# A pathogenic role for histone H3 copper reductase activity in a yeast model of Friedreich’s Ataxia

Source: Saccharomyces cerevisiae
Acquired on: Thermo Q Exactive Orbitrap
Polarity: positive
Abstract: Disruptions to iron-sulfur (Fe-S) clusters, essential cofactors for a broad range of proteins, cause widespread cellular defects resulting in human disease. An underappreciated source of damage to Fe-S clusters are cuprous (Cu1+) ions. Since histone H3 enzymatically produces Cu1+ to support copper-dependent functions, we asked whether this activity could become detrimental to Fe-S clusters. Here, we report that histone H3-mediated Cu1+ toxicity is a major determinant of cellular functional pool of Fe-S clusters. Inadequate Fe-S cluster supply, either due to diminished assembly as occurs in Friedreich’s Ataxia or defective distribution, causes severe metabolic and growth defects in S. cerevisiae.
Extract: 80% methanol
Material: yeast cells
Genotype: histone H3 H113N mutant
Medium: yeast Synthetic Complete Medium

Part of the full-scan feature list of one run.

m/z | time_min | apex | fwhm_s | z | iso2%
255.1234 | 11.55 | 1.1e5 | 18 | - | -
300.1947 | 11.55 | 1.1e5 | 12 | - | -
266.1791 | 11.55 | 8.2e4 | 12 | - | -
72.0815 | 11.55 | 6.6e4 | 15 | - | -
280.0973 | 11.55 | 4.7e4 | 15 | - | -
337.1716 | 11.55 | 4.0e4 | 34 | - | -
165.0650 | 11.55 | 3.4e4 | 18 | - | -
355.1547 | 11.61 | 8.3e5 | 27 | 1 | -
146.1652 | 11.61 | 2.8e5 | 12 | - | -
123.0915 | 11.61 | 1.5e5 | 21 | - | -
263.1665 | 11.61 | 1.5e5 | 21 | - | -
254.9848 | 11.61 | 1.5e5 | 21 | - | -
466.1851 | 11.61 | 1.0e5 | 18 | - | -
156.1296 | 11.61 | 9.4e4 | 21 | - | -
275.2076 | 11.65 | 3.3e5 | 18 | - | -
372.0349 | 11.65 | 2.0e5 | 12 | - | -
454.1972 | 11.71 | 6.9e5 | 33 | - | -
246.1811 | 11.71 | 3.6e5 | 15 | - | -
315.2004 | 11.71 | 2.5e5 | 27 | - | -
130.0807 | 11.75 | 1.3e6 | 17 | - | -
130.0704 | 11.75 | 1.3e6 | 17 | - | -
130.1015 | 11.75 | 9.1e5 | 15 | - | -
130.0789 | 11.75 | 4.5e5 | 24 | - | -
391.1856 | 11.75 | 2.4e5 | 27 | - | -
210.1091 | 11.75 | 1.4e5 | 33 | - | -
113.0602 | 11.75 | 1.3e5 | 21 | - | -
101.1077 | 11.81 | 8.7e5 | 21 | - | -
74.0238 | 11.81 | 6.3e5 | 14 | - | -
461.2943 | 11.81 | 4.7e5 | 24 | 1 | -
102.0918 | 11.81 | 3.6e5 | 17 | - | -
249.2435 | 11.81 | 2.9e5 | 29 | - | -
585.4284 | 11.81 | 2.4e5 | 18 | - | -
99.0922 | 11.81 | 2.2e5 | 27 | - | -
84.0777 | 11.81 | 1.6e5 | 21 | - | -
112.0760 | 11.85 | 8.2e5 | 21 | - | -
130.0912 | 11.85 | 7.7e5 | 24 | - | -
131.0835 | 11.85 | 6.5e5 | 18 | - | -
173.1289 | 11.85 | 4.3e5 | 27 | - | -
315.1882 | 11.85 | 4.1e5 | 27 | - | -
111.0922 | 11.85 | 3.2e5 | 21 | - | -
607.3994 | 11.85 | 2.0e5 | 24 | - | -
477.2714 | 11.85 | 1.9e5 | 21 | - | -
497.4792 | 11.85 | 1.9e5 | 36 | - | -
85.0886 | 11.85 | 1.3e5 | 17 | - | -
130.1256 | 11.89 | 9.2e5 | 12 | - | -
130.0464 | 11.89 | 9.1e5 | 12 | - | -
130.0718 | 11.89 | 6.0e5 | 15 | - | -
294.2152 | 11.89 | 3.3e5 | 18 | - | -
131.0870 | 11.89 | 2.9e5 | 24 | - | -
273.6541 | 11.95 | 4.5e5 | 15 | - | -
129.0998 | 11.95 | 2.2e5 | 18 | - | -
80.0501 | 11.95 | 2.0e5 | 26 | - | -
128.0708 | 12.00 | 1.1e6 | 134 | - | -
310.0869 | 12.00 | 1.2e5 | 12 | - | -
251.0697 | 12.05 | 4.2e5 | 18 | - | -
407.1714 | 12.05 | 2.5e5 | 15 | - | -
70.0638 | 12.05 | 2.4e5 | 29 | - | -
130.0501 | 12.10 | 1.1e6 | 50 | - | -
198.1730 | 12.10 | 3.0e5 | 12 | - | -
309.1380 | 12.10 | 9.6e4 | 83 | - | -
95.0609 | 12.10 | 8.6e4 | 12 | - | -
166.0864 | 12.15 | 3.2e5 | 187 | - | -
197.1010 | 12.24 | 7.8e5 | 27 | - | -
176.1469 | 12.24 | 5.7e5 | 23 | - | -
131.1295 | 12.24 | 2.3e5 | 23 | - | -
77.4939 | 12.24 | 2.0e5 | 15 | - | -
958.6227 | 12.29 | 5.8e5 | 20 | 2 | -
73.0635 | 12.29 | 5.1e5 | 15 | - | -
872.0672 | 12.29 | 5.1e5 | 17 | - | -
87.0788 | 12.29 | 4.2e5 | 20 | - | -
114.1030 | 12.29 | 3.3e5 | 20 | - | -
238.1151 | 12.29 | 2.9e5 | 30 | - | -
268.1042 | 12.29 | 1.5e5 | 186 | - | -
87.3068 | 12.29 | 1.4e5 | 14 | - | -
72.0807 | 12.29 | 1.3e5 | 20 | - | -
76.0400 | 12.29 | 9.7e4 | 127 | - | -
371.2127 | 12.34 | 3.6e5 | 45 | - | -
349.3013 | 12.34 | 3.4e5 | 17 | - | -
349.4049 | 12.34 | 2.1e5 | 14 | - | -
784.5107 | 12.34 | 2.0e5 | 20 | 2 | -
149.0824 | 12.34 | 1.6e5 | 237 | - | -
113.0714 | 12.34 | 1.5e5 | 137 | - | -
371.2012 | 12.34 | 1.3e5 | 27 | - | -
157.1089 | 12.39 | 4.4e5 | 27 | - | -
159.1134 | 12.39 | 1.5e5 | 18 | - | -
368.1963 | 12.39 | 1.4e5 | 42 | - | -
175.1523 | 12.49 | 1.2e6 | 30 | - | -
102.0555 | 12.49 | 3.1e5 | 48 | - | -
214.1302 | 12.49 | 1.7e5 | 21 | - | -
191.1030 | 12.49 | 1.6e5 | 25 | - | -
175.0885 | 12.54 | 1.0e6 | 24 | - | -
112.0873 | 12.54 | 5.7e5 | 67 | - | -
127.0981 | 12.54 | 5.4e5 | 15 | - | -
173.1038 | 12.54 | 3.5e5 | 21 | - | -
287.6566 | 12.54 | 2.7e5 | 21 | - | -
146.1653 | 12.54 | 2.5e5 | 54 | - | -
129.1138 | 12.54 | 1.7e5 | 24 | - | -
152.1108 | 12.54 | 1.7e5 | 15 | - | -
303.2142 | 12.54 | 1.6e5 | 21 | - | -
140.0820 | 12.54 | 1.5e5 | 110 | - | -
145.1084 | 12.54 | 1.3e5 | 15 | - | -
190.1075 | 12.54 | 1.2e5 | 198 | - | -
144.9823 | 12.54 | 1.2e5 | 204 | - | -
719.4341 | 12.54 | 1.1e5 | 12 | - | -
102.0919 | 12.54 | 9.1e4 | 64 | - | -
101.0715 | 12.54 | 6.0e4 | 28 | - | -
198.1731 | 12.59 | 3.9e5 | 27 | 2 | -
157.1702 | 12.59 | 2.3e5 | 81 | - | -
407.1709 | 12.59 | 1.5e5 | 117 | - | -
545.3256 | 12.59 | 1.3e5 | 18 | - | -
147.0667 | 12.59 | 1.2e5 | 43 | - | -
200.1107 | 12.59 | 1.0e5 | 151 | - | -
621.3187 | 12.59 | 8.9e4 | 12 | - | -
149.0235 | 12.59 | 7.6e4 | 188 | - | -
83.0611 | 12.59 | 6.5e4 | 150 | - | -
375.2272 | 12.59 | 4.4e4 | 15 | - | -
212.1041 | 12.64 | 1.4e5 | 48 | - | -
147.1186 | 12.64 | 1.1e5 | 25 | - | -
383.2176 | 12.64 | 9.6e4 | 201 | - | -
127.0869 | 12.64 | 7.6e4 | 298 | - | -
128.0821 | 12.64 | 4.8e4 | 21 | - | -
117.1026 | 12.64 | 4.7e4 | 51 | - | -
120.0810 | 12.64 | 3.9e4 | 154 | - | -
174.0881 | 12.69 | 1.3e5 | 28 | - | -
124.0589 | 12.69 | 8.1e4 | 188 | - | -
157.0974 | 12.69 | 7.0e4 | 204 | - | -
182.0812 | 12.69 | 6.6e4 | 195 | - | -
142.0865 | 12.69 | 5.5e4 | 201 | - | -
159.0847 | 12.69 | 4.9e4 | 195 | - | -
482.2027 | 12.69 | 4.6e4 | 25 | - | -
137.0460 | 12.69 | 4.5e4 | 201 | - | -
313.1755 | 12.69 | 4.2e4 | 192 | - | -
517.3055 | 12.69 | 3.7e4 | 15 | - | -
146.0437 | 12.69 | 2.9e4 | 118 | - | -
151.0867 | 12.69 | 2.7e4 | 195 | - | -
148.0968 | 12.69 | 2.6e4 | 152 | - | -
103.0871 | 12.69 | 2.1e4 | 192 | - | -
108.0448 | 12.69 | 2.1e4 | 195 | - | -
212.0846 | 12.74 | 2.0e5 | 192 | - | -
201.1160 | 12.74 | 8.2e4 | 25 | - | -
143.0816 | 12.74 | 6.6e4 | 205 | - | -
160.0428 | 12.74 | 6.3e4 | 198 | - | -
432.2381 | 12.74 | 6.3e4 | 181 | - | -
121.0692 | 12.74 | 6.3e4 | 198 | - | -
124.0872 | 12.74 | 5.9e4 | 205 | - | -
90.0919 | 12.74 | 5.9e4 | 208 | - | -
193.1337 | 12.74 | 4.6e4 | 16 | - | -
343.2064 | 12.74 | 3.9e4 | 15 | - | -
224.1859 | 12.74 | 3.6e4 | 198 | - | -
426.2404 | 12.74 | 3.0e4 | 39 | - | -
145.0972 | 12.74 | 2.9e4 | 198 | - | -
124.0414 | 12.74 | 2.2e4 | 182 | - | -
110.0970 | 12.74 | 1.8e4 | 15 | - | -
358.2006 | 12.79 | 4.5e5 | 61 | 1 | 5
194.0848 | 12.79 | 4.0e5 | 201 | - | -
213.0944 | 12.79 | 1.4e5 | 101 | - | -
147.1191 | 12.79 | 9.5e4 | 31 | - | -
423.1829 | 12.79 | 6.7e4 | 151 | - | -
148.0798 | 12.79 | 6.4e4 | 140 | - | -
249.1345 | 12.79 | 5.8e4 | 198 | - | -
146.9804 | 12.79 | 5.5e4 | 192 | - | -
295.0777 | 12.79 | 5.4e4 | 35 | - | -
159.0766 | 12.79 | 4.7e4 | 205 | - | -
158.1176 | 12.79 | 4.0e4 | 198 | - | -
219.0830 | 12.79 | 3.9e4 | 42 | - | -
158.1653 | 12.79 | 3.6e4 | 189 | - | -
252.1632 | 12.79 | 3.1e4 | 16 | - | -
232.6000 | 12.79 | 3.0e4 | 28 | - | -
168.0691 | 12.79 | 2.8e4 | 138 | - | -
147.1238 | 12.79 | 2.7e4 | 15 | - | -
504.1852 | 12.79 | 2.5e4 | 35 | - | -
112.0510 | 12.79 | 2.0e4 | 186 | - | -
163.0867 | 12.79 | 1.5e4 | 22 | - | -
120.0560 | 12.79 | 1.4e4 | 12 | - | -
90.0556 | 12.85 | 5.1e5 | 58 | 1 | -
212.1057 | 12.85 | 1.8e5 | 42 | - | -
187.1194 | 12.85 | 1.4e5 | 25 | - | -
110.0605 | 12.85 | 5.4e4 | 201 | - | -
173.0925 | 12.85 | 5.2e4 | 198 | - | -
244.1406 | 12.85 | 4.8e4 | 25 | - | -
172.1334 | 12.85 | 4.5e4 | 195 | - | -
163.0535 | 12.85 | 4.2e4 | 162 | - | -
139.0867 | 12.85 | 3.7e4 | 198 | - | -
117.0662 | 12.85 | 3.6e4 | 201 | - | -
147.0845 | 12.85 | 3.3e4 | 192 | - | -
293.2186 | 12.85 | 2.8e4 | 32 | - | -
74.0972 | 12.85 | 2.2e4 | 195 | - | -
130.1058 | 12.85 | 2.2e4 | 19 | - | -
150.0554 | 12.85 | 1.9e4 | 16 | - | -
180.1594 | 12.85 | 1.5e4 | 180 | - | -
212.0612 | 12.90 | 1.8e5 | 74 | 1 | -
169.0945 | 12.90 | 1.2e5 | 89 | - | -
147.1080 | 12.90 | 4.3e4 | 39 | - | -
173.1098 | 12.90 | 3.8e4 | 42 | - | -
246.1336 | 12.90 | 3.5e4 | 189 | - | -
133.1055 | 12.90 | 3.3e4 | 201 | - | -
187.1079 | 12.90 | 3.3e4 | 186 | - | -
240.1427 | 12.90 | 2.6e4 | 189 | - | -
141.0659 | 12.90 | 2.5e4 | 151 | - | -
267.1189 | 12.90 | 2.1e4 | 16 | - | -
